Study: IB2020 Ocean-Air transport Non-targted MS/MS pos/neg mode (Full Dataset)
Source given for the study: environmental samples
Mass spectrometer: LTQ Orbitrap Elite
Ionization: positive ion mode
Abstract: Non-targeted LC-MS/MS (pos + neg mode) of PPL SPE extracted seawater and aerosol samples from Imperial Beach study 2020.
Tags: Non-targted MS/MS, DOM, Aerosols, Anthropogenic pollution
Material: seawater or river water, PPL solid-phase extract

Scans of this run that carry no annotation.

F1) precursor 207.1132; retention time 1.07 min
strong (>30%): 207.1138
medium (5-30%): 133.1007 147.0797 147.1163 161.1315 189.1023 189.1257
weak (<5%): 119.0851 146.0599 147.0435 147.0634 161.0956 175.1111 178.9996

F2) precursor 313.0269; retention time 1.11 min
strong (>30%): 233.0694 251.0800 313.0261
medium (5-30%): 207.0538
weak (<5%): 163.0273 181.0382 231.0538

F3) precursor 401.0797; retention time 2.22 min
strong (>30%): 321.1219 401.0786
medium (5-30%): 277.0958 322.1252
weak (<5%): 233.0695

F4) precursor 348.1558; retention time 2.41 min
strong (>30%): 84.0803 302.1490
medium (5-30%): 96.0802 284.1385
weak (<5%): 330.1364

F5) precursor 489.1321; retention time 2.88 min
strong (>30%): 409.1736 489.1300
medium (5-30%): 410.1769
weak (<5%): 233.0692 277.0952 321.1214 365.1474

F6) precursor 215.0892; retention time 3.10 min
strong (>30%): 215.0889
weak (<5%): 86.0960 142.1222 159.1488 184.0752

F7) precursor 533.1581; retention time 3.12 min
strong (>30%): 453.1995 533.1556
medium (5-30%): 454.2028
weak (<5%): 233.0690 251.0801 277.0950 303.1116 321.1213 365.1469 409.1736 435.1883

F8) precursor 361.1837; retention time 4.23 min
strong (>30%): 361.1479 361.1800

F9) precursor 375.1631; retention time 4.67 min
strong (>30%): 375.1616
medium (5-30%): 375.1259 375.1953

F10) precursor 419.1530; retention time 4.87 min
strong (>30%): 419.1505 419.1929

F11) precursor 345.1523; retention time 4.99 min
strong (>30%): 345.1516
weak (<5%): 84.0803 273.1668 286.2006

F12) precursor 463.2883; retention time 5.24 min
strong (>30%): 463.2867
medium (5-30%): 463.2155

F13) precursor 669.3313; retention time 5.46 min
strong (>30%): 669.3170
medium (5-30%): 669.3958

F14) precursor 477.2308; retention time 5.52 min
strong (>30%): 477.2258
medium (5-30%): 287.0544 288.0576
weak (<5%): 405.2459

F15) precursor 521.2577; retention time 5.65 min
strong (>30%): 521.2531
medium (5-30%): 521.1829

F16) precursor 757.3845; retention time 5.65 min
strong (>30%): 757.3746

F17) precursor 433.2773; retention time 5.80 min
strong (>30%): 433.2814
medium (5-30%): 433.2368

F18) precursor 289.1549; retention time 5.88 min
strong (>30%): 122.0598 138.0910 150.0546 164.0702 272.1278 289.1566
medium (5-30%): 97.0644 108.0440 140.1067 152.0705 230.1171 244.1327 257.0717 279.0231

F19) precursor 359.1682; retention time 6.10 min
strong (>30%): 359.1654
weak (<5%): 335.9988

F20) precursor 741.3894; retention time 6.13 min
strong (>30%): 741.3858
weak (<5%): 682.0275

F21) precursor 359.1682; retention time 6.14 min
strong (>30%): 359.1663
weak (<5%): 99.0436

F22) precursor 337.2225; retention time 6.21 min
strong (>30%): 337.2198
weak (<5%): 145.0851 277.1590 303.0232 304.0262 305.1938 309.0757 319.2068 319.2416 323.0705 335.0116

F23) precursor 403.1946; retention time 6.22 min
strong (>30%): 403.1906
medium (5-30%): 403.2292

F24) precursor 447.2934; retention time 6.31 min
strong (>30%): 447.2098 447.2975

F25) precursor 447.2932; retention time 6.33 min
strong (>30%): 447.2098 447.2975

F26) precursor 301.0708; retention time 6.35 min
strong (>30%): 301.0691
weak (<5%): 286.0465

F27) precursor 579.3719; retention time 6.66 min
strong (>30%): 578.3582 579.3708

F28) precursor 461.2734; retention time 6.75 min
strong (>30%): 461.2758
weak (<5%): 388.2372 389.2485

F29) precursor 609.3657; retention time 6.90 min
strong (>30%): 484.2786 609.3672
medium (5-30%): 359.1953

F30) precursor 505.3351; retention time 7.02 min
strong (>30%): 505.3343
medium (5-30%): 505.2624

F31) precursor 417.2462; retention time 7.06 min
strong (>30%): 417.2480
medium (5-30%): 417.2099

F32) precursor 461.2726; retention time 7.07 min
strong (>30%): 461.2266 461.2792

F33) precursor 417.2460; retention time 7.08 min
strong (>30%): 417.1982 417.2528

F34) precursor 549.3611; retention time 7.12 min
strong (>30%): 549.3635
medium (5-30%): 549.2986

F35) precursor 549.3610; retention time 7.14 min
strong (>30%): 549.3525
medium (5-30%): 549.2894

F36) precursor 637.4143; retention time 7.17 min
strong (>30%): 637.4137
weak (<5%): 496.2792

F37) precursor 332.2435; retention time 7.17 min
strong (>30%): 88.0751 271.1906
medium (5-30%): 106.0856 271.2258
weak (<5%): 70.0652 149.1324 300.2183 314.2327 314.2684

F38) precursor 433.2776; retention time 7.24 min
strong (>30%): 433.2757
medium (5-30%): 432.2636
weak (<5%): 432.0005

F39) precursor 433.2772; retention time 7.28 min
strong (>30%): 433.2753
medium (5-30%): 432.2654
weak (<5%): 431.9973

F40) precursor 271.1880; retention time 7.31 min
strong (>30%): 271.1883
weak (<5%): 247.0526 251.0492 259.0538 265.0642

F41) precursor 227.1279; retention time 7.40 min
strong (>30%): 227.0861
medium (5-30%): 226.0796 227.1405
weak (<5%): 226.0620 226.9994

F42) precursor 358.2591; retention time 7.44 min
strong (>30%): 137.1320 155.1426 358.2619
medium (5-30%): 81.0694 95.0851 299.1847
weak (<5%): 60.0809 85.0278 99.0439 123.1168 141.1274 144.1019 145.0488

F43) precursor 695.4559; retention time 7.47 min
strong (>30%): 695.4528

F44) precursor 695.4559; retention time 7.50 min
strong (>30%): 695.4523
weak (<5%): 695.6018

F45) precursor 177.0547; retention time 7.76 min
strong (>30%): 153.0695

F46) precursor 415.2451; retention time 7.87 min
strong (>30%): 62.0771 84.0806 98.9376 99.0438 100.0466 129.1017 144.1023 194.1608 252.1832 259.1110 283.9912 383.2334 394.8668 407.9982

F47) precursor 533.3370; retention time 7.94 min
strong (>30%): 475.2861

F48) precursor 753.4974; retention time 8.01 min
strong (>30%): 753.4943

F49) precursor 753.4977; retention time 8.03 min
strong (>30%): 753.4941
weak (<5%): 753.6625

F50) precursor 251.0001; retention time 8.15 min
strong (>30%): 250.0775 251.0786
medium (5-30%): 250.1232 251.1055 251.1411
weak (<5%): 250.1577 250.1787 251.1607 251.1821

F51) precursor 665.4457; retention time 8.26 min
strong (>30%): 665.4460
weak (<5%): 73.9292

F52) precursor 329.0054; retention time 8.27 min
strong (>30%): 201.0899 247.1433 312.1150 314.0416

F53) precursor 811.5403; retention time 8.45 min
strong (>30%): 811.5355
weak (<5%): 811.6652 811.7231

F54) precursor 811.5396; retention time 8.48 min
strong (>30%): 811.5366
weak (<5%): 811.7240

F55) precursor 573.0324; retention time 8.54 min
strong (>30%): 77.9769 115.9215 125.0958 169.0262 194.1548 257.1529 263.1458 330.1471 343.1654 345.1193 349.1796 384.2590 434.3180 473.9831

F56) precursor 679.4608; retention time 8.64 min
strong (>30%): 679.4596

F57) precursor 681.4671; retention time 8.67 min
strong (>30%): 680.4614 681.4641
weak (<5%): 680.6061 681.6085

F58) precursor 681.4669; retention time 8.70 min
strong (>30%): 680.4614 681.4640
weak (<5%): 680.5602 680.6055 681.5630 681.6085

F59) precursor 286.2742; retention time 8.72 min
strong (>30%): 286.2731
weak (<5%): 118.0857

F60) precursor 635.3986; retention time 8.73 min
strong (>30%): 635.3954
weak (<5%): 635.5251

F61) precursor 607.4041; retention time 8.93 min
strong (>30%): 607.4006
medium (5-30%): 606.3887

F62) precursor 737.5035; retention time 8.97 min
strong (>30%): 737.5007
weak (<5%): 737.6628

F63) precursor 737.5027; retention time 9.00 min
strong (>30%): 737.5004
weak (<5%): 737.6160 737.6630

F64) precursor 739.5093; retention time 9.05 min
strong (>30%): 739.5049
medium (5-30%): 737.4990

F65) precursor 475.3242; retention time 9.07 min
strong (>30%): 474.2742 475.3250
medium (5-30%): 475.2737

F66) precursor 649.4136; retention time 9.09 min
strong (>30%): 649.4122

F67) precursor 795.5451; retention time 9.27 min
strong (>30%): 795.5422
weak (<5%): 795.7239

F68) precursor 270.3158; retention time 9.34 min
strong (>30%): 270.3147
weak (<5%): 246.0469 251.0488

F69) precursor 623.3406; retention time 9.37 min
strong (>30%): 623.3382
medium (5-30%): 621.4161
weak (<5%): 237.1841

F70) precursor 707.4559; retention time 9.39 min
strong (>30%): 707.4525
weak (<5%): 707.6060

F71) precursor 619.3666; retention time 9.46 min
strong (>30%): 619.3641

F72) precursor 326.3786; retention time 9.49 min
strong (>30%): 326.3772
medium (5-30%): 326.1086
weak (<5%): 325.3286 326.0114

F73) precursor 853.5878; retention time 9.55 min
strong (>30%): 853.5836
weak (<5%): 853.7881

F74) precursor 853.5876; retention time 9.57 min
strong (>30%): 853.5830
weak (<5%): 853.7225 853.7877

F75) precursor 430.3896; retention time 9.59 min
strong (>30%): 311.2937
medium (5-30%): 430.3862

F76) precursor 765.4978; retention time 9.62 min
strong (>30%): 765.4952
weak (<5%): 765.6140 765.6687

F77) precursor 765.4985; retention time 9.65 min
strong (>30%): 765.4948

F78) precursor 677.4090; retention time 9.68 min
strong (>30%): 677.4064

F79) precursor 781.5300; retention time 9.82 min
strong (>30%): 781.5256
weak (<5%): 781.6483 781.7040

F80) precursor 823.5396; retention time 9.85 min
strong (>30%): 823.5356
weak (<5%): 823.6686 823.7299

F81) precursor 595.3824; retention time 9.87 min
strong (>30%): 595.3795

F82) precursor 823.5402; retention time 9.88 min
strong (>30%): 823.5353
weak (<5%): 74.1089 111.8503 173.0349 186.9442 203.0108 246.2090 345.6875 378.9911 561.8423 606.5367 696.4460

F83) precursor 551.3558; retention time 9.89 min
strong (>30%): 551.3537

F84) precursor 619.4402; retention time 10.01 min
strong (>30%): 619.4374
weak (<5%): 619.5629

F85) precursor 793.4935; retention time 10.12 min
strong (>30%): 793.4895

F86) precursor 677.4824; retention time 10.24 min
strong (>30%): 677.4787

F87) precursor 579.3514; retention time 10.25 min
strong (>30%): 579.3486

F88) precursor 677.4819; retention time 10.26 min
strong (>30%): 677.4791

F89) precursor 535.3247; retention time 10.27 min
strong (>30%): 535.3226

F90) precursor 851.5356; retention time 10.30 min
strong (>30%): 851.5301
weak (<5%): 75.0271 84.0495 100.8629 107.0465 123.1009 272.7842 280.7830 320.1655 395.8355 403.4708 631.0919 652.8649 682.7850

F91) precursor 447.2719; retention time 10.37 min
strong (>30%): 447.2698
weak (<5%): 321.1301
